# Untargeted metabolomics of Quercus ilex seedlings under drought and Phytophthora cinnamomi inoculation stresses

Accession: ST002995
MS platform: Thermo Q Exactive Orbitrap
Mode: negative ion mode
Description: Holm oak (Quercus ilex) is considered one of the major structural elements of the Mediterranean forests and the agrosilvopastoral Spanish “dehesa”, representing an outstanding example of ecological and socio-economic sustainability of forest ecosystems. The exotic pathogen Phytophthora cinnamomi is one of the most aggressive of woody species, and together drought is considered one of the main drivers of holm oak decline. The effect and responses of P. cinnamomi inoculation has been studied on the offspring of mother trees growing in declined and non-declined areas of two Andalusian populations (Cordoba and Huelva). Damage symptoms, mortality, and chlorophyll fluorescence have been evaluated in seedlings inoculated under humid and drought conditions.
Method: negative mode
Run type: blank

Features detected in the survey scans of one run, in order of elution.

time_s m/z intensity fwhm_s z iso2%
236 113.556 6.8e5 2 - -
236 75.009 6.6e5 4 - -
237 112.422 2.9e5 4 - -
237 100.933 1.4e6 11 - -
237 96.973 3.1e5 2 - -
238 132.868 1.5e6 27 - -
238 89.024 1.1e6 4 - -
239 112.419 8.2e5 1 - -
239 197.808 1.9e5 3 - -
239 112.973 3.0e5 4 - -
240 112.990 2.3e6 7 - -
241 112.421 7.6e5 5 - -
241 112.419 9.9e5 2 - -
241 113.556 9.8e5 2 - -
242 112.960 1.7e5 6 - -
242 113.554 4.7e5 5 - -
243 89.024 1.1e6 5 - -
244 100.933 1.7e6 8 - -
244 75.009 7.0e5 8 - -
244 112.417 2.5e5 3 - -
245 112.422 4.8e5 2 - -
245 146.938 1.4e6 203 - -
246 96.960 9.1e5 3 - -
246 87.009 6.8e5 2 - -
246 96.966 2.6e5 1 - -
246 113.555 9.5e5 1 - -
246 112.420 9.5e5 2 - -
248 113.553 6.1e5 2 - -
248 112.421 6.0e5 2 - -
248 113.554 9.1e5 2 - -
248 112.420 8.8e5 2 - -
248 87.009 7.2e5 6 - -
248 75.009 7.2e5 6 - -
251 89.024 1.0e6 2 1 -
252 113.556 8.1e5 4 - -
252 112.420 7.8e5 4 - -
253 89.024 1.1e6 3 - -
254 75.009 6.4e5 7 - -
254 112.421 6.2e5 4 - -
254 112.420 9.4e5 3 - -
254 96.966 2.9e5 2 - -
255 89.024 1.1e6 3 - -
255 100.933 1.9e6 10 - -
255 102.957 1.3e6 29 - -
256 113.554 7.8e5 1 - -
256 100.933 1.8e6 4 - -
256 143.035 1.8e5 21 - -
256 112.419 5.1e5 5 - -
257 132.868 1.5e6 41 - -
258 113.012 1.6e5 5 - -
258 99.009 2.0e5 34 - -
258 89.024 1.0e6 2 - -
258 87.009 7.2e5 6 - -
259 117.928 1.4e6 20 - -
259 172.098 2.8e5 3 - -
259 89.024 1.1e6 1 - -
259 112.946 3.5e5 4 - -
260 112.989 2.3e6 8 - -
260 112.976 3.6e5 5 - -
260 75.009 6.5e5 4 - -
262 165.019 2.6e5 28 - -
262 100.933 1.9e6 4 - -
262 113.555 9.1e5 3 - -
263 112.420 9.3e5 3 - -
264 89.024 1.0e6 3 - -
264 112.421 6.2e5 4 - -
266 113.554 6.5e5 2 - -
266 332.869 2.6e5 167 - -
267 75.009 6.1e5 4 - -
267 112.418 4.6e5 2 - -
267 110.976 1.4e6 60 - -
268 100.933 2.0e6 4 - -
268 112.420 7.5e5 3 - -
268 110.976 1.5e6 3 - -
268 87.009 7.5e5 4 - -
269 89.024 1.0e6 3 - -
269 236.930 2.9e5 66 - -
269 112.946 3.6e5 3 - -
269 112.989 2.3e6 14 - -
269 113.553 5.5e5 3 - -
270 113.555 9.0e5 5 - -
270 89.024 9.0e5 1 - -
270 112.420 9.1e5 3 - -
271 96.966 2.7e5 5 - -
271 75.009 6.0e5 2 - -
271 112.960 2.0e5 3 - -
271 113.023 2.6e5 3 - -
272 100.933 2.0e6 4 - -
272 113.025 4.0e5 4 - -
273 110.976 1.5e6 2 - -
273 89.024 1.0e6 5 - -
273 112.420 7.5e5 3 - -
273 113.555 7.2e5 3 - -
273 113.012 1.9e5 11 - -
273 112.959 1.6e5 9 - -
273 78.959 3.0e6 1 - -
274 100.933 2.3e6 3 - -
275 75.009 6.6e5 5 - -
275 89.024 1.1e6 3 - -
275 340.876 1.5e5 30 - -
276 159.066 1.7e5 13 - -
277 100.933 2.2e6 2 - -
278 75.009 6.4e5 2 - -
278 112.945 2.3e5 1 - -
278 89.024 1.1e6 2 - -
278 113.554 8.3e5 3 - -
278 112.421 7.9e5 3 - -
280 112.421 5.3e5 2 - -
280 100.933 2.4e6 3 - -
281 113.555 9.7e5 1 - -
281 100.933 2.5e6 1 - -
281 87.009 7.0e5 16 - -
281 117.928 1.4e6 5 - -
281 383.832 1.7e5 47 - -
282 102.957 1.4e6 24 - -
282 75.009 6.2e5 3 - -
282 99.925 2.7e5 45 - -
282 404.874 1.6e5 12 - -
283 113.025 2.8e5 3 - -
284 117.928 1.4e6 4 - -
284 102.957 1.2e6 4 - -
284 89.024 1.0e6 4 1 -
284 334.911 1.8e5 12 - -
284 100.933 2.4e6 3 - -
284 278.898 3.2e5 258 - -
284 113.556 8.3e5 2 - -
284 112.420 8.3e5 2 - -
284 75.009 6.0e5 4 - -
284 113.024 4.0e5 2 - -
285 112.993 3.8e5 3 - -
285 115.040 2.1e5 155 - -
286 112.990 2.4e6 7 - -
286 89.024 1.0e6 3 - -
287 100.933 2.5e6 3 - -
287 145.930 1.1e6 2 - -
288 96.960 7.4e5 2 - -
288 112.946 3.1e5 2 - -
288 112.999 2.8e5 5 - -
288 100.933 2.5e6 2 - -
288 117.928 1.4e6 2 - -
288 212.979 2.3e5 35 - -
289 113.554 6.4e5 3 - -
289 89.024 1.0e6 2 - -
289 131.071 8.8e5 4 - -
289 112.420 6.4e5 1 - -
289 75.009 6.8e5 4 - -
289 168.989 3.6e5 55 - -
290 117.928 1.4e6 4 - -
290 96.966 3.3e5 9 - -
291 112.989 2.5e6 7 - -
291 96.971 5.2e5 2 - -
292 110.976 1.8e6 21 - -
292 130.944 1.2e6 51 - -
293 100.933 2.6e6 5 - -
293 75.009 6.3e5 5 - -
293 89.024 9.9e5 4 - -
294 96.960 7.1e5 4 - -
295 100.933 2.7e6 3 - -
295 112.420 8.1e5 2 - -
295 210.884 3.5e5 3 - -
295 212.881 3.1e5 1 - -
295 113.553 5.8e5 2 - -
295 112.419 4.9e5 2 - -
296 113.556 5.4e5 1 - -
296 112.946 3.1e5 2 - -
297 112.418 3.5e5 2 - -
297 110.976 1.9e6 6 - -
297 117.928 1.5e6 12 - -
297 102.957 1.4e6 6 - -
298 113.557 6.8e5 1 - -
298 112.422 3.0e5 2 - -
299 100.933 3.0e6 4 - -
300 113.555 1.2e6 9 - -
300 89.024 1.1e6 4 - -
302 112.420 1.2e6 2 - -
302 112.989 2.4e6 11 - -
303 75.009 6.3e5 2 - -
303 265.147 2.6e5 2 - -
303 138.019 2.2e5 54 - -
303 113.556 1.1e6 3 - -
303 112.419 1.0e6 3 - -
303 113.024 4.5e5 10 - -
304 96.960 7.0e5 2 - -
305 113.554 9.7e5 2 - -
305 112.420 9.2e5 4 - -
305 110.976 1.9e6 4 - -
305 96.966 2.8e5 8 - -
306 96.960 6.9e5 4 - -
306 102.957 1.4e6 9 - -
306 75.009 5.6e5 2 - -
307 100.933 3.1e6 7 - -
307 89.024 1.0e6 2 - -
309 113.553 2.7e5 3 - -
310 112.422 5.8e5 2 - -
310 75.009 5.9e5 1 - -
310 112.418 4.4e5 1 - -
310 113.556 9.0e5 1 - -
310 112.420 9.0e5 2 - -
311 102.957 1.3e6 2 - -
311 89.024 9.8e5 2 - -
